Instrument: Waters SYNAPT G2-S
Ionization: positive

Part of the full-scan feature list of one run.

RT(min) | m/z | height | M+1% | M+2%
13.10 | 354.305 | 2.3e2 | - | -
13.10 | 885.717 | 3.4e2 | - | -
13.10 | 313.295 | 3.1e2 | - | -
13.10 | 271.178 | 2.9e2 | - | -
13.10 | 799.568 | 2.8e2 | - | -
13.10 | 875.580 | 2.8e2 | - | -
13.10 | 808.667 | 2.5e2 | - | -
13.10 | 304.323 | 2.2e2 | - | -
13.11 | 605.611 | 5.5e2 | 59 | -
13.11 | 780.668 | 4.6e2 | - | -
13.11 | 407.354 | 3.0e2 | - | -
13.11 | 325.237 | 2.5e2 | - | -
13.11 | 975.717 | 2.4e2 | - | -
13.11 | 794.676 | 4.7e2 | - | -
13.11 | 942.688 | 4.2e2 | - | -
13.11 | 513.431 | 3.8e2 | - | -
13.11 | 910.720 | 3.4e2 | - | -
13.11 | 813.605 | 3.3e2 | - | -
13.11 | 326.402 | 2.9e2 | - | -
13.11 | 991.696 | 2.9e2 | - | -
13.11 | 531.249 | 2.8e2 | - | -
13.11 | 965.693 | 2.4e2 | - | -
13.11 | 627.542 | 2.3e2 | - | -
13.11 | 435.386 | 4.3e2 | - | -
13.11 | 817.573 | 4.1e2 | - | -
13.11 | 843.597 | 4.0e2 | - | -
13.11 | 823.639 | 2.8e2 | - | -
13.11 | 633.334 | 2.6e2 | - | -
13.11 | 594.770 | 2.6e2 | - | -
13.11 | 811.600 | 2.5e2 | - | -
13.11 | 827.639 | 2.5e2 | - | -
13.12 | 644.507 | 5.3e2 | - | -
13.12 | 955.725 | 5.0e2 | - | -
13.12 | 540.458 | 4.2e2 | - | -
13.12 | 628.510 | 4.1e2 | - | -
13.12 | 953.737 | 3.3e2 | - | -
13.12 | 931.739 | 4.0e2 | - | -
13.12 | 513.387 | 4.0e2 | - | -
13.12 | 497.354 | 3.1e2 | - | -
13.12 | 983.698 | 2.4e2 | - | -
13.12 | 441.340 | 4.7e2 | - | -
13.12 | 284.319 | 4.4e2 | - | -
13.12 | 361.352 | 3.4e2 | - | -
13.12 | 277.240 | 2.7e2 | - | -
13.12 | 941.677 | 2.6e2 | - | -
13.12 | 413.346 | 2.3e2 | - | -
13.13 | 927.685 | 5.2e2 | 58 | -
13.13 | 761.582 | 4.2e2 | - | -
13.13 | 633.341 | 4.0e2 | - | -
13.13 | 557.456 | 3.9e2 | - | -
13.13 | 526.443 | 3.4e2 | - | -
13.13 | 769.595 | 3.4e2 | - | -
13.13 | 691.374 | 2.4e2 | - | -
13.13 | 995.756 | 2.3e2 | - | -
13.13 | 942.700 | 4.9e2 | - | -
13.13 | 955.702 | 4.2e2 | - | -
13.13 | 618.636 | 2.8e2 | - | -
13.13 | 140.024 | 2.6e2 | - | -
13.13 | 227.153 | 2.4e2 | - | -
13.14 | 393.317 | 5.2e2 | - | -
13.14 | 286.361 | 4.0e2 | - | -
13.14 | 187.168 | 2.8e2 | - | -
13.14 | 186.099 | 2.3e2 | - | -
13.16 | 784.655 | 4.2e2 | - | -
13.16 | 452.413 | 4.1e2 | - | -
13.16 | 139.146 | 2.9e2 | - | -
13.16 | 419.333 | 2.7e2 | - | -
13.16 | 887.723 | 2.7e2 | - | -
13.16 | 367.359 | 2.6e2 | - | -
13.16 | 453.374 | 2.5e2 | - | -
13.17 | 469.409 | 4.9e2 | - | -
13.17 | 603.544 | 4.2e2 | - | -
13.17 | 923.678 | 3.8e2 | - | -
13.17 | 1157.784 | 3.0e2 | - | -
13.17 | 491.387 | 2.8e2 | - | -
13.17 | 416.392 | 2.6e2 | - | -
13.17 | 884.705 | 2.4e2 | - | -
13.17 | 325.232 | 2.3e2 | - | -
13.17 | 612.366 | 4.9e2 | - | -
13.17 | 383.329 | 3.9e2 | - | -
13.17 | 427.323 | 3.7e2 | - | -
13.17 | 339.311 | 3.5e2 | - | -
13.17 | 702.542 | 3.0e2 | - | -
13.17 | 787.600 | 2.8e2 | - | -
13.17 | 886.719 | 2.6e2 | - | -
13.17 | 910.721 | 4.0e2 | - | -
13.17 | 579.542 | 3.5e2 | - | -
13.17 | 957.667 | 3.4e2 | - | -
13.17 | 622.798 | 2.8e2 | - | -
13.17 | 483.383 | 2.6e2 | - | -
13.17 | 503.391 | 2.5e2 | - | -
13.18 | 910.707 | 5.5e2 | - | -
13.18 | 801.583 | 4.5e2 | - | -
13.18 | 502.683 | 4.2e2 | 54 | -
13.18 | 578.532 | 3.3e2 | - | -
13.18 | 945.724 | 3.2e2 | - | -
13.18 | 457.367 | 3.1e2 | - | -
13.18 | 632.571 | 2.9e2 | - | -
13.18 | 1132.764 | 2.7e2 | - | -
13.18 | 549.502 | 2.4e2 | - | -
13.18 | 945.775 | 3.9e2 | - | -
13.18 | 686.555 | 3.7e2 | - | -
13.18 | 632.634 | 3.2e2 | - | -
13.18 | 494.406 | 2.8e2 | - | -
13.18 | 495.404 | 2.7e2 | - | -
13.18 | 703.554 | 2.5e2 | - | -
13.18 | 909.697 | 5.1e2 | - | -
13.18 | 787.581 | 5.0e2 | - | -
13.18 | 578.536 | 4.6e2 | - | -
13.18 | 343.252 | 3.2e2 | - | -
13.18 | 938.747 | 3.1e2 | - | -
13.18 | 827.630 | 2.8e2 | - | -
13.18 | 884.694 | 2.8e2 | - | -
13.18 | 789.580 | 2.6e2 | - | -
13.18 | 760.582 | 2.5e2 | - | -
13.18 | 956.707 | 2.3e2 | - | -
13.18 | 774.597 | 2.3e2 | - | -
13.19 | 793.668 | 4.8e2 | - | -
13.19 | 451.381 | 4.8e2 | - | -
13.19 | 672.531 | 4.2e2 | - | -
13.19 | 519.414 | 3.6e2 | - | -
13.19 | 597.342 | 3.0e2 | - | -
13.19 | 813.602 | 2.4e2 | - | -
13.19 | 290.110 | 4.1e2 | - | -
13.19 | 973.681 | 2.4e2 | - | -
13.20 | 944.698 | 3.9e2 | - | -
13.20 | 399.269 | 3.4e2 | - | -
13.20 | 601.480 | 3.2e2 | - | -
13.20 | 881.676 | 3.1e2 | - | -
13.20 | 393.328 | 2.6e2 | - | -
13.20 | 186.101 | 2.3e2 | - | -
13.20 | 643.525 | 2.3e2 | - | -
13.20 | 614.491 | 3.8e2 | - | -
13.20 | 957.683 | 3.5e2 | - | -
13.20 | 192.183 | 3.0e2 | - | -
13.20 | 833.580 | 2.6e2 | - | -
13.20 | 968.723 | 3.6e2 | - | -
13.20 | 326.401 | 3.5e2 | - | -
13.20 | 1004.326 | 3.0e2 | - | -
13.20 | 843.596 | 2.9e2 | - | -
13.20 | 343.316 | 2.9e2 | - | -
13.21 | 496.436 | 4.5e2 | - | -
13.21 | 399.344 | 3.7e2 | - | -
13.21 | 618.635 | 3.1e2 | - | -
13.21 | 401.400 | 2.9e2 | - | -
13.22 | 839.626 | 3.1e2 | - | -
13.22 | 162.087 | 2.9e2 | - | -
13.22 | 817.559 | 2.7e2 | - | -
13.22 | 170.152 | 3.8e2 | - | -
13.22 | 615.502 | 3.6e2 | - | -
13.22 | 822.637 | 3.5e2 | - | -
13.22 | 944.717 | 3.4e2 | - | -
13.22 | 591.508 | 3.1e2 | - | -
13.22 | 901.694 | 3.1e2 | - | -
13.22 | 603.327 | 2.7e2 | - | -
13.22 | 689.533 | 2.4e2 | - | -
13.22 | 400.398 | 4.7e2 | - | -
13.22 | 1131.776 | 4.4e2 | - | -
13.22 | 955.746 | 4.2e2 | - | -
13.22 | 171.173 | 4.0e2 | - | -
13.22 | 279.256 | 3.8e2 | - | -
13.22 | 808.672 | 3.4e2 | - | -
13.22 | 551.514 | 3.3e2 | - | -
13.22 | 451.379 | 3.2e2 | - | -
13.22 | 663.463 | 3.1e2 | - | -
13.22 | 913.750 | 2.6e2 | - | -
13.22 | 951.693 | 2.5e2 | - | -
13.23 | 319.305 | 5.1e2 | - | -
13.23 | 813.590 | 4.0e2 | - | -
13.23 | 491.389 | 3.9e2 | - | -
13.23 | 776.570 | 3.4e2 | - | -
13.23 | 615.512 | 3.3e2 | - | -
13.23 | 743.941 | 3.2e2 | - | -
13.23 | 628.513 | 2.8e2 | - | -
13.23 | 853.647 | 2.6e2 | - | -
13.23 | 657.585 | 2.5e2 | - | -
13.23 | 280.284 | 2.3e2 | - | -
13.23 | 930.705 | 3.2e2 | - | -
13.23 | 523.615 | 3.0e2 | - | -
13.23 | 619.630 | 2.8e2 | - | -
13.23 | 955.678 | 2.7e2 | - | -
13.23 | 815.597 | 2.5e2 | - | -
13.23 | 151.120 | 5.1e2 | - | -
13.23 | 798.626 | 4.4e2 | - | -
13.23 | 313.296 | 3.2e2 | - | -
13.23 | 187.169 | 2.9e2 | - | -
13.23 | 605.487 | 2.7e2 | - | -
13.24 | 424.381 | 4.1e2 | - | -
13.24 | 772.616 | 3.9e2 | - | -
13.24 | 957.687 | 3.7e2 | - | -
13.24 | 526.445 | 3.7e2 | - | -
13.24 | 969.721 | 3.6e2 | - | -
13.24 | 911.738 | 4.8e2 | - | -
13.24 | 761.586 | 4.5e2 | - | -
13.24 | 428.391 | 3.0e2 | - | -
13.24 | 907.691 | 2.9e2 | - | -
13.24 | 926.678 | 2.4e2 | - | -
13.24 | 959.686 | 2.4e2 | - | -
13.25 | 930.719 | 4.7e2 | - | -
13.25 | 474.420 | 3.2e2 | - | -
